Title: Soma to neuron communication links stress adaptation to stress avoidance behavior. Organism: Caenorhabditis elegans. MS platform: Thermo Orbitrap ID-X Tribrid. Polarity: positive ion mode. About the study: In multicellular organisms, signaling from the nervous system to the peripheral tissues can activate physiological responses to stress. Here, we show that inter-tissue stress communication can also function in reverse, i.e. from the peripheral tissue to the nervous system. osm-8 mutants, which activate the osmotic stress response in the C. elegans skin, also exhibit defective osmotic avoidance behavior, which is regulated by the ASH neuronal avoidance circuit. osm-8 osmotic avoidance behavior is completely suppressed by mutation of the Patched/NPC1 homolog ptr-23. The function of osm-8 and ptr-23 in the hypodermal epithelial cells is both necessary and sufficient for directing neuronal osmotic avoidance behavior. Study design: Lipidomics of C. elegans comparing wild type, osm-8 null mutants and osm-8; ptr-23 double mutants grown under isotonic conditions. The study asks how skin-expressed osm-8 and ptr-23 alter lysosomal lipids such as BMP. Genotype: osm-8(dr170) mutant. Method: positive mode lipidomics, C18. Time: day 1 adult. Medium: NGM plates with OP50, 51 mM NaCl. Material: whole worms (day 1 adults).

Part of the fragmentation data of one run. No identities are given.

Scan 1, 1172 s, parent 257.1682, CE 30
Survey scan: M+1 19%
Product m/z, Int.
257.1681, 100
104.9303, 14
200.9159, 13
77.9181, 13

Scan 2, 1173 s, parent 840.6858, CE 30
Product m/z, Int.
186.5279, 100
99.2830, 98
120.2578, 86

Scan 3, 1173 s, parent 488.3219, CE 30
Product m/z, Int.
88.1121, 100
125.0965, 30
359.2226, 28
363.1114, 27
74.0957, 25

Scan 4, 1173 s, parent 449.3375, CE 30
Product m/z, Int.
59.0603, 100
88.1121, 53
59.5869, 14
69.6724, 14
112.5466, 14
91.3954, 13
183.1401, 13
51.1867, 12

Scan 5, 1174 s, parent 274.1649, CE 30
Product m/z, Int.
239.1279, 100
260.4026, 83
220.4871, 81
130.5299, 80

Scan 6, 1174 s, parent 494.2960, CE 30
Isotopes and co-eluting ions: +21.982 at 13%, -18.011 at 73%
Product m/z, Int.
102.1278, 100
88.1125, 41
156.9588, 30
426.7424, 30
73.9773, 28

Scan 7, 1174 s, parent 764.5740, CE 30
Product m/z, Int.
102.1276, 100
520.4440, 17
492.4137, 7
521.4522, 7
121.1017, 5
81.0699, 5
95.0856, 4
109.1011, 4
301.6967, 4

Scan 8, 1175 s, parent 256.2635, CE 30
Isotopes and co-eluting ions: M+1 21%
Product m/z, Int.
256.2629, 100
194.0096, 17
171.8040, 9
76.0158, 9

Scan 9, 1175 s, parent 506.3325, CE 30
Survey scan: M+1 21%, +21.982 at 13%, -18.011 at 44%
Product m/z, Int.
88.1117, 100
102.1277, 18
209.0490, 17
59.0604, 16

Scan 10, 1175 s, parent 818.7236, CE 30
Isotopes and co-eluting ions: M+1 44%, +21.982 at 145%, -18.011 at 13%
Product m/z, Int.
88.1119, 100
184.0743, 30
321.1543, 18
741.6345, 18
262.2641, 16

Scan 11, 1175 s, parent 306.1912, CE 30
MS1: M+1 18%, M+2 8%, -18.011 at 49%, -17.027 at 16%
Product m/z, Int.
106.7255, 100
100.5028, 93
282.8014, 90
57.9977, 84
278.3829, 81
163.4223, 80

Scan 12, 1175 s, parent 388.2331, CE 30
Product m/z, Int.
88.1119, 100
193.0120, 12
63.8406, 11
91.0583, 11

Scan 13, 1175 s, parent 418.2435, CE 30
Product m/z, Int.
88.1122, 100
74.0965, 42
246.7516, 30
181.2068, 28
174.9333, 28

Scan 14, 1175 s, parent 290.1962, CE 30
Product m/z, Int.
169.0860, 100
167.1063, 52
143.0715, 40
131.1031, 39
69.0324, 38
67.9714, 37

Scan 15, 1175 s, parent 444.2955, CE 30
Product m/z, Int.
88.1120, 100
102.1278, 58
73.1052, 33

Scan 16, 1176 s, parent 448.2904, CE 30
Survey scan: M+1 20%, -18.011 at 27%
Product m/z, Int.
88.1118, 100
59.0600, 15
249.0565, 12
74.3247, 11
52.2941, 10

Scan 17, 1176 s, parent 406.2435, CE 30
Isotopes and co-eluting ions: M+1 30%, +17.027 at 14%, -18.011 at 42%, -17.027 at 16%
Product m/z, Int.
88.1121, 100
193.2312, 27
81.4884, 27
65.1759, 26
105.8434, 26
60.6195, 23
313.5984, 22
119.7681, 21

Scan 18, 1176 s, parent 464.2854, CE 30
Product m/z, Int.
74.0964, 100
88.1122, 29
102.1275, 12
165.6975, 11
228.3046, 11
276.6453, 8
146.6927, 8

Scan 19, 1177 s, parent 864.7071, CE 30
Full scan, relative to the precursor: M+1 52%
Product m/z, Int.
545.4573, 100
121.1014, 55
163.1483, 50
184.0730, 42
136.0353, 39
462.0088, 36
196.7783, 30

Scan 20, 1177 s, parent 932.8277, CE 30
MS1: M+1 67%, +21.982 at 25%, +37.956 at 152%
Product m/z, Int.
253.5664, 100
128.3593, 96
735.5724, 92
198.0637, 92
102.8261, 91
179.7948, 89
236.5645, 85
316.4109, 83

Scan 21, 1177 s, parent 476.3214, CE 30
Product m/z, Int.
88.1120, 100
102.1278, 46
55.0013, 34
88.8623, 32
113.1079, 30

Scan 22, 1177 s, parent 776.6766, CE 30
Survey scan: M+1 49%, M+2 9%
Product m/z, Int.
133.0865, 100
89.0598, 82
184.0728, 72
250.2545, 65
120.0975, 64
147.8663, 61

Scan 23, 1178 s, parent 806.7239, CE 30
Product m/z, Int.
88.1124, 100
184.0731, 78
170.9256, 37
755.0303, 36

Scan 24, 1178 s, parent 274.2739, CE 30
Product m/z, Int.
274.2747, 100
239.1264, 21
116.5330, 18
52.2768, 15
119.2461, 14

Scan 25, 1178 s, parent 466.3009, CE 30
Product m/z, Int.
88.1122, 100
432.5619, 49
239.1480, 48
239.5584, 47
439.2939, 47
50.3110, 44
100.1640, 43
96.2965, 43

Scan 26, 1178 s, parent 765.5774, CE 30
Product m/z, Int.
102.1275, 100
103.1308, 15
309.3845, 9
507.4393, 9
271.9348, 8
100.9577, 8

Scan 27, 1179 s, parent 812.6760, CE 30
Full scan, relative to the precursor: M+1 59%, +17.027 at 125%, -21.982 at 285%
Product m/z, Int.
197.0808, 100
184.0738, 73
161.1327, 72
109.1019, 69
105.0700, 56
95.0853, 56

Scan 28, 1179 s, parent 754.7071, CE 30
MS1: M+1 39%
Product m/z, Int.
88.1119, 100
93.7607, 69

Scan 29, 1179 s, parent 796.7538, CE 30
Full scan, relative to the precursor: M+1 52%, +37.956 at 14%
Product m/z, Int.
88.1120, 100
432.0431, 35
238.1657, 35
256.2709, 32

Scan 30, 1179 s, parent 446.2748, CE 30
Product m/z, Int.
88.1118, 100
102.1276, 29
178.2992, 13
108.9671, 13
127.3423, 12
99.6352, 12

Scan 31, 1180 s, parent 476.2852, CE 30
Product m/z, Int.
88.1120, 100
59.0604, 36
171.8856, 25
74.0958, 24

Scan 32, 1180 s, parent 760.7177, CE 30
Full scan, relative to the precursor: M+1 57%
Product m/z, Int.
89.0598, 100
102.1278, 87
133.0863, 82
88.1120, 46
754.4827, 37

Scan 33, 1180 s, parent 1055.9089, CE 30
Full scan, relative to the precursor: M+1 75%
Product m/z, Int.
356.3265, 100
1037.8158, 94
282.9448, 94
866.7162, 90
326.1636, 88
587.4529, 88
187.7952, 82
513.4935, 82
293.2842, 79
744.2910, 78
525.1899, 77
339.8685, 77
259.0935, 77
437.1908, 76
509.8979, 76
420.6603, 75
373.1316, 74
227.9862, 73
316.1262, 72
124.0812, 72
927.3257, 72
110.9293, 72

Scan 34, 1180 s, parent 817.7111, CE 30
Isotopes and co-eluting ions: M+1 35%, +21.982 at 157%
Product m/z, Int.
184.0740, 100
414.6788, 44
361.2131, 38
460.8537, 37
202.9296, 35

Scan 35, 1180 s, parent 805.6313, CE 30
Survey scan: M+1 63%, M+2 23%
Product m/z, Int.
805.6287, 100
184.0722, 22
515.9501, 14
107.9189, 14

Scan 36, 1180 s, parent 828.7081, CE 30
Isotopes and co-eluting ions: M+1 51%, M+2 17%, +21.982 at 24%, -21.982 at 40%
Product m/z, Int.
338.1811, 100
774.2332, 97
712.6898, 92
184.0723, 86

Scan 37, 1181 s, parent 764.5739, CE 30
Product m/z, Int.
102.1275, 100
506.4301, 11
520.4465, 8
507.4351, 6
95.0857, 4
109.1013, 4
184.0743, 4
121.1011, 4
91.0839, 4

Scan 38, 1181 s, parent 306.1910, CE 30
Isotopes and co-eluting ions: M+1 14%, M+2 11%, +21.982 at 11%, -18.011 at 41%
Product m/z, Int.
148.1249, 100
72.3891, 96
94.5799, 88
52.2197, 80

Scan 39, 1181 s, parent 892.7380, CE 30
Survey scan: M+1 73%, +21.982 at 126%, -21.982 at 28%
Product m/z, Int.
184.0730, 100
766.3219, 64
292.7717, 61
402.0033, 59
136.0649, 58
722.4306, 58

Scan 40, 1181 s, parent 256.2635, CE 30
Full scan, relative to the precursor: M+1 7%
Product m/z, Int.
256.2632, 100
219.8505, 10
75.9880, 8
74.0345, 7

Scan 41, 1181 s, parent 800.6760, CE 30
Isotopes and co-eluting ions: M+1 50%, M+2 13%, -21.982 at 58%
Product m/z, Int.
184.0739, 100
419.3067, 64
287.5943, 57
174.7194, 53
116.0884, 52

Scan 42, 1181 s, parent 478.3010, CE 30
Product m/z, Int.
88.1119, 100
55.0592, 2
62.0227, 1
98.2857, 1

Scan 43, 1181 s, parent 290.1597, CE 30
Product m/z, Int.
169.0861, 100
205.9875, 62
268.6237, 42
73.3198, 42
56.1056, 41
79.6141, 37
208.4365, 36
77.6342, 36

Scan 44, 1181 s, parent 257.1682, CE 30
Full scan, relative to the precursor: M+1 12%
Product m/z, Int.
257.1671, 100
155.4457, 11
223.6208, 10

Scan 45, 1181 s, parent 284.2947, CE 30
Product m/z, Int.
284.2942, 100
168.2206, 15
112.7853, 14
124.9800, 14

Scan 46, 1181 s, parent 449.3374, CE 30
Product m/z, Int.
59.0603, 100
88.1119, 37
286.6807, 14
170.7763, 14
68.9134, 13
126.3064, 13

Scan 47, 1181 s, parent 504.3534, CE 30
Product m/z, Int.
88.1119, 100
102.1275, 22
103.0172, 16
250.8899, 15

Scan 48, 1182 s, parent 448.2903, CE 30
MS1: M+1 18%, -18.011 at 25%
Product m/z, Int.
88.1120, 100
59.0605, 12
318.5565, 9
229.4137, 9
50.1570, 9
53.6669, 9
57.7441, 9

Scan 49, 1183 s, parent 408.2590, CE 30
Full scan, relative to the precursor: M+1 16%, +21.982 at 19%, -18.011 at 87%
Product m/z, Int.
195.1227, 100
133.0856, 95
271.1828, 93
166.0147, 82
106.1094, 75

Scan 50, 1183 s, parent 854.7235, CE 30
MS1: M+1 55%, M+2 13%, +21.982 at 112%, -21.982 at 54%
Product m/z, Int.
184.0728, 100
362.3312, 98
109.1022, 92
130.0412, 90

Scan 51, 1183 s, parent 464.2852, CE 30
Product m/z, Int.
74.0962, 100
88.1119, 49
102.1276, 16
114.8725, 10

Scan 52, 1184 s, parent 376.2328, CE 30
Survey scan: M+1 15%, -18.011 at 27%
Product m/z, Int.
88.1119, 100
59.0603, 24
353.3362, 22
73.4956, 21
69.6053, 20

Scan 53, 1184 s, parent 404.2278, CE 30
Product m/z, Int.
88.1117, 100
102.1278, 19
102.8772, 14
99.0443, 13

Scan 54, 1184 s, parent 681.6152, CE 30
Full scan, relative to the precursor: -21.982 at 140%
Product m/z, Int.
681.6186, 100
77.9584, 27
84.1022, 25
277.1705, 23

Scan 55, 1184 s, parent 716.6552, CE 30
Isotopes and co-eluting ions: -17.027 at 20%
Product m/z, Int.
133.0863, 100
89.0598, 82
97.1014, 47
96.8540, 41
233.8698, 39
83.0860, 38
385.1462, 36
129.1130, 36
406.0756, 35
333.1472, 35
191.9930, 31

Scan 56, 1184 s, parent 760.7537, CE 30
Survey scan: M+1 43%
Product m/z, Int.
133.0861, 100
102.1281, 93
89.0598, 81
418.8841, 65
577.1909, 62

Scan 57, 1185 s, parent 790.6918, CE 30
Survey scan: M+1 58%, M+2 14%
Product m/z, Int.
184.0728, 100
133.0859, 73
135.1171, 62
89.0592, 60
698.9532, 60
295.0137, 51
606.9374, 50
99.1180, 46
104.0265, 46

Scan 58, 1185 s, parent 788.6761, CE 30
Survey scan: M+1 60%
Product m/z, Int.
545.4599, 100
109.1012, 84
531.4452, 84
95.0854, 82
121.1013, 79
123.1169, 77
135.1169, 69
521.4507, 66
493.4229, 64
93.0697, 61
97.1010, 59
83.0854, 56
547.4708, 42
107.0856, 39
184.0728, 37
191.1793, 35
519.4433, 33
163.1479, 31
205.1949, 31
133.1011, 28
88.1123, 28
110.9856, 27

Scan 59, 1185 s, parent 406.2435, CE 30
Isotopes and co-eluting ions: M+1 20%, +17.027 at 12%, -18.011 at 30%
Product m/z, Int.
88.1120, 100
102.1281, 37
224.9697, 34
201.9642, 30
153.0405, 30

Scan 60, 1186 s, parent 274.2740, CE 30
Product m/z, Int.
274.2733, 100
176.7966, 14
151.0182, 13
137.0598, 11
110.0915, 10
81.9201, 10

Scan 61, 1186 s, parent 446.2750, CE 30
Product m/z, Int.
88.1117, 100
102.1276, 39
76.1656, 16
164.7252, 16
51.0878, 15
52.6658, 15
91.6363, 15
160.7581, 15
170.7790, 14
126.3857, 14
72.6327, 14
86.0597, 13

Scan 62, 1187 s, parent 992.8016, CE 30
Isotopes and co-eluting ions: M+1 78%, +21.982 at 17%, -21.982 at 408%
Product m/z, Int.
402.2370, 100
711.5295, 79
120.9664, 60
591.5714, 56
682.5547, 17
214.7788, 17
147.1721, 16
336.3912, 15

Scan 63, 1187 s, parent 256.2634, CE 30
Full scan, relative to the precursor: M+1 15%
Product m/z, Int.
256.2632, 100
194.0098, 12
135.4284, 8
147.4267, 7
101.5597, 7
